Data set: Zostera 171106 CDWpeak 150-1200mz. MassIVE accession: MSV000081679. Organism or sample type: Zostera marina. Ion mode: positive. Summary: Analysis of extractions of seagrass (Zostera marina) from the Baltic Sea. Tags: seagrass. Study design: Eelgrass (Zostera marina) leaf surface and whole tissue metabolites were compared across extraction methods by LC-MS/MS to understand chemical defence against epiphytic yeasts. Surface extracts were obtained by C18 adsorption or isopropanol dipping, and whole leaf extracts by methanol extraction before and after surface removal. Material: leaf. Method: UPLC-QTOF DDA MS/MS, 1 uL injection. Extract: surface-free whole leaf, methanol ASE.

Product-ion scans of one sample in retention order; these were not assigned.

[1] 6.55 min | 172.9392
168.908(5) 160.123(5) 159.103(5) 159.006(18) 158.100(5) 158.002(100) 156.103(8)

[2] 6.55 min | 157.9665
155.187(100)

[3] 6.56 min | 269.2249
269.222(50) 231.019(49) 229.864(32) 229.119(37) 229.074(22) 228.277(100) 228.240(19) 190.972(20) 189.976(27) 167.141(20) 153.118(31)

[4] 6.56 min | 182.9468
177.003(74) 159.964(67) 158.105(67) 151.071(100)

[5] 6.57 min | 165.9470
155.972(100)

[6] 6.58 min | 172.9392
160.106(11) 158.075(13) 158.010(39) 157.999(100) 151.972(14)

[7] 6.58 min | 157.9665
158.191(1) 158.155(34) 158.125(1) 158.096(100) 158.050(1) 158.042(1) 158.034(1) 158.023(1) 158.002(38) 157.129(3) 157.102(5) 157.089(3) 157.048(1) 156.992(2) 156.973(2)

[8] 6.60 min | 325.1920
307.230(8) 285.101(9) 251.199(3) 244.077(4) 243.881(3) 234.194(13) 233.190(100) 216.184(10) 215.180(71) 205.195(15) 173.134(9) 159.116(8)

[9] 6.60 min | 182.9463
166.057(37) 165.979(40) 163.970(36) 155.091(100) 153.084(37) 151.873(32) 151.074(48)

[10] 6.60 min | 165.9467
155.972(100)

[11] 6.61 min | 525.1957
510.363(56) 506.222(54) 493.252(74) 493.223(61) 484.139(50) 463.397(65) 446.278(56) 441.110(87) 437.238(78) 434.207(70) 419.121(61) 417.272(50) 411.150(61) 405.971(52) 367.223(85) 365.149(91) 349.198(54) 341.993(50) 326.034(74) 307.246(91) 297.144(48) 284.094(59) 276.213(52) 268.910(100) 254.189(56) 223.097(59) 203.050(48) 185.130(48)

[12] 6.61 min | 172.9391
170.806(9) 161.122(7) 159.105(14) 158.141(11) 158.099(8) 158.002(100) 157.091(6) 156.927(6) 154.085(7) 154.076(12)

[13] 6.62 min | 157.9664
155.035(100)

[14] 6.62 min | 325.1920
307.231(4) 286.108(8) 285.167(3) 285.101(33) 267.901(6) 246.860(4) 245.866(9) 244.073(3) 243.884(16) 242.892(6) 234.195(13) 233.189(100) 216.184(11) 215.180(86) 205.195(12) 173.142(6) 173.131(19) 159.117(21)

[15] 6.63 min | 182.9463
168.094(49) 165.982(29) 165.121(100) 160.975(35) 151.975(46) 151.075(47)

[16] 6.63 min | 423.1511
416.134(30) 415.234(31) 385.239(35) 385.178(46) 385.165(30) 384.129(75) 367.833(30) 365.806(35) 350.152(31) 344.804(57) 342.919(34) 341.152(43) 337.025(38) 333.143(100) 331.011(33) 322.302(51) 305.250(39) 305.118(44) 299.148(30) 288.144(59) 239.069(69) 210.804(30) 207.126(30) 203.134(36) 200.032(31) 196.025(52) 195.114(37) 151.962(32)

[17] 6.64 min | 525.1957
507.356(63) 493.286(44) 492.862(60) 485.212(79) 467.375(48) 442.194(42) 413.286(48) 410.741(46) 406.175(46) 405.105(44) 403.780(54) 395.169(48) 384.141(50) 369.813(52) 368.166(42) 353.103(42) 352.172(42) 351.786(46) 338.060(77) 299.199(42) 278.833(100) 266.125(46) 241.989(48) 210.141(50) 196.947(44) 184.125(52) 182.071(46) 181.106(52)

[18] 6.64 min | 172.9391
170.805(16) 160.092(19) 158.003(100) 157.996(38) 157.107(8) 154.064(10) 154.054(8)

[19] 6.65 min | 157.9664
150.019(100)

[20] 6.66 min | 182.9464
173.213(100) 165.052(76) 164.113(47) 159.959(44) 155.081(66)

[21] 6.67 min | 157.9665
158.156(42) 158.120(2) 158.096(100) 158.062(2) 158.038(2) 158.003(37) 157.113(1) 157.105(4) 157.097(5) 157.079(4) 157.065(3) 157.047(1) 157.005(1)

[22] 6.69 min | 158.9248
157.118(100)

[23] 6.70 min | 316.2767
298.310(30) 281.195(43) 279.095(100) 279.081(31) 279.064(24) 278.214(25) 278.116(26) 277.169(41) 277.009(41) 275.065(39) 271.205(22) 260.882(29) 256.901(23) 256.893(29) 256.271(25) 248.145(26) 237.867(32) 234.209(25) 199.131(50) 183.101(25) 153.122(24)

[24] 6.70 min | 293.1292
279.239(100) 279.167(39) 277.224(66) 277.211(40) 276.167(28) 266.286(44) 256.262(40) 256.080(33) 255.111(69) 252.253(39) 251.251(87) 251.166(28) 249.165(31) 236.086(27) 215.015(28) 213.893(43) 213.855(39) 211.907(33) 211.061(75) 211.005(27) 210.915(52) 210.869(45) 209.930(44) 205.163(49) 205.126(36) 173.134(41) 163.042(30)

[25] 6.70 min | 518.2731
479.258(3) 473.085(9) 473.067(5) 471.084(5) 460.326(3) 438.143(4) 403.196(4) 393.207(4) 379.328(4) 344.002(4) 338.186(6) 336.355(3) 333.153(8) 318.158(4) 312.043(5) 311.034(5) 308.039(5) 305.241(3) 286.093(3) 256.174(3) 250.158(3) 244.206(3) 242.290(5) 223.137(5) 184.075(100) 173.140(3)

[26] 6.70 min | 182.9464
181.096(97) 169.057(85) 158.968(85) 157.097(72) 155.087(100) 152.876(67)

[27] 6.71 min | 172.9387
159.105(32) 159.004(9) 158.006(100) 157.997(43) 156.042(14) 154.077(10) 151.088(10)

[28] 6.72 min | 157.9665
155.119(50) 154.067(100)

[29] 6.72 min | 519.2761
519.277(17) 460.208(21) 438.163(12) 437.181(16) 436.149(12) 418.020(17) 398.135(13) 397.131(17) 395.162(20) 395.127(28) 393.918(13) 388.167(12) 385.189(21) 375.190(19) 346.162(12) 327.050(19) 314.063(13) 313.031(23) 311.060(12) 259.159(12) 245.988(16) 233.150(14) 222.988(15) 221.090(15) 185.081(16) 184.080(44) 184.073(100) 157.084(14)

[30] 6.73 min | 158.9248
159.162(3) 159.153(3) 159.115(14) 159.101(6) 159.092(6) 159.078(2) 159.041(1) 158.988(2) 158.961(1) 158.932(1) 158.155(49) 158.095(100) 158.067(1) 158.040(2) 158.005(34) 157.995(5)

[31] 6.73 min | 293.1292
293.128(89) 281.047(38) 277.215(91) 276.160(25) 255.107(32) 254.918(32) 253.955(25) 253.886(29) 253.831(27) 251.240(32) 251.165(100) 251.048(33) 237.108(71) 236.966(63) 224.023(26) 222.136(32) 215.965(29) 214.903(33) 213.887(42) 211.927(29) 211.891(27) 207.149(29) 201.093(28) 183.235(28) 175.892(23) 173.136(29) 163.153(23) 155.111(96)

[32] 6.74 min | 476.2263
394.112(5) 336.272(7) 336.258(20) 335.259(100) 304.263(12) 261.223(8) 155.014(5)

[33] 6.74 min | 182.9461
168.068(51) 167.043(51) 166.977(74) 165.053(88) 155.088(100) 155.071(54) 153.961(49) 151.076(49)

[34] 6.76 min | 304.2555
289.218(23) 286.235(12) 284.700(15) 273.306(12) 266.088(21) 264.167(17) 263.189(23) 262.871(19) 262.188(12) 261.729(12) 249.196(13) 245.888(15) 235.872(20) 230.973(15) 230.901(12) 226.129(12) 225.910(74) 225.169(19) 217.861(17) 216.879(16) 213.241(26) 212.241(39) 184.887(100) 184.072(15) 173.871(14)

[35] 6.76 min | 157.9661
158.154(36) 158.124(1) 158.118(1) 158.097(100) 158.061(1) 158.001(22) 157.135(1) 157.101(6) 157.088(6) 157.073(2)

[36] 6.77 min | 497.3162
497.320(100) 487.907(30) 487.731(51) 457.245(29) 455.225(50) 455.209(57) 442.251(44) 430.212(43) 426.782(37) 421.098(28) 417.234(30) 416.108(28) 414.323(27) 405.272(29) 397.784(36) 394.017(29) 388.281(27) 376.106(38) 347.256(38) 337.119(97) 318.047(36) 289.861(36) 275.111(28) 270.117(65) 215.032(45) 199.132(44) 189.980(30) 183.210(29)

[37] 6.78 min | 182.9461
172.898(39) 168.177(34) 159.113(50) 155.093(100) 155.032(45) 152.080(41) 151.113(53) 151.080(61)

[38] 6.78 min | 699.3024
651.986(37) 550.222(31) 539.325(48) 537.291(48) 536.577(37) 533.123(35) 530.729(29) 530.345(30) 502.191(29) 488.860(29) 485.077(29) 474.375(30) 465.112(58) 430.004(31) 390.945(33) 389.941(29) 383.115(34) 377.230(29) 366.957(34) 366.874(29) 357.142(100) 351.918(37) 349.122(33) 343.942(34) 330.928(61) 261.132(30) 243.039(34) 194.886(29)

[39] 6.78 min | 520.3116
501.335(3) 501.314(11) 185.076(19) 184.073(100)

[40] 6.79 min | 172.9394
171.152(5) 171.114(10) 159.100(12) 158.004(100) 157.096(5) 157.085(5) 155.069(4) 154.050(9) 153.037(6) 152.059(6)

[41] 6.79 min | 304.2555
286.221(24) 285.306(30) 278.085(23) 277.215(24) 277.135(27) 266.125(24) 265.112(26) 264.941(24) 264.109(26) 263.167(23) 262.857(34) 240.099(35) 224.907(27) 223.913(22) 221.918(25) 217.864(26) 212.243(68) 184.888(100) 184.074(44) 182.894(30) 165.022(24) 152.036(23)

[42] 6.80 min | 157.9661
158.185(1) 158.157(15) 158.147(6) 158.096(100) 158.008(16) 157.998(11) 157.112(3) 157.100(5) 157.082(3) 157.070(1) 157.056(1) 156.988(1)

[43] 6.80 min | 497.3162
487.582(100) 478.341(75) 467.265(61) 461.715(71) 456.254(59) 449.079(47) 418.227(41) 410.210(43) 408.062(49) 397.299(58) 396.919(34) 390.833(41) 375.120(43) 341.762(45) 337.120(43) 303.201(76) 285.121(95) 264.946(34) 241.139(64) 238.161(48) 238.151(42) 237.175(42) 236.151(86) 207.053(76) 199.134(53) 195.005(42) 179.148(50) 156.107(58)

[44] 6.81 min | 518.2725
500.316(13) 185.076(4) 184.073(100)

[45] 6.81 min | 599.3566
508.355(31) 507.350(100) 299.204(10) 287.195(13) 281.189(17) 263.178(8) 235.151(12) 233.155(40) 223.145(10) 221.154(78) 211.146(9) 209.132(17) 207.137(20) 203.144(17) 199.150(9) 197.133(15) 195.118(11) 189.128(13) 183.114(11) 181.120(8) 173.136(10) 171.117(20) 169.102(10) 167.105(26) 165.091(33) 159.116(11) 157.099(15) 151.074(11)

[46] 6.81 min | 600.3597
508.352(36) 507.349(100) 312.207(12) 281.192(24) 234.161(10) 233.161(23) 233.150(44) 225.168(12) 225.127(12) 223.146(18) 222.156(22) 221.154(96) 209.128(13) 207.134(18) 203.144(30) 197.132(25) 195.120(11) 185.138(13) 183.116(19) 171.116(22) 169.102(24) 167.109(14) 167.100(12) 165.090(46) 163.114(13) 161.095(11) 157.101(30) 151.074(15)

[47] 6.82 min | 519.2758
500.320(12) 185.078(6) 184.073(100)

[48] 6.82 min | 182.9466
178.995(72) 170.119(52) 168.119(100) 165.123(38) 165.044(73) 159.117(78) 151.078(48)

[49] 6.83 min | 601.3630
509.350(28) 508.355(100) 313.214(20) 312.211(22) 312.192(18) 288.206(18) 282.198(22) 281.180(15) 270.201(16) 251.182(22) 246.142(16) 234.157(22) 233.159(26) 233.148(26) 223.154(24) 222.160(24) 221.154(45) 208.143(21) 207.132(17) 204.147(27) 203.142(18) 195.118(17) 190.900(18) 167.106(26) 166.096(28) 165.091(45) 157.100(32) 150.100(20)

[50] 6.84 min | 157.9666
155.156(100)

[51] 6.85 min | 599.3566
508.372(13) 508.348(28) 507.353(94) 299.197(11) 286.196(14) 281.192(44) 237.157(19) 235.149(11) 234.160(13) 233.151(52) 223.146(16) 222.157(17) 221.154(100) 211.152(11) 209.135(22) 207.140(17) 203.144(27) 203.133(12) 197.135(17) 189.126(13) 185.131(10) 171.115(15) 169.100(22) 167.105(14) 165.091(54) 163.108(17) 159.116(21) 157.105(19)
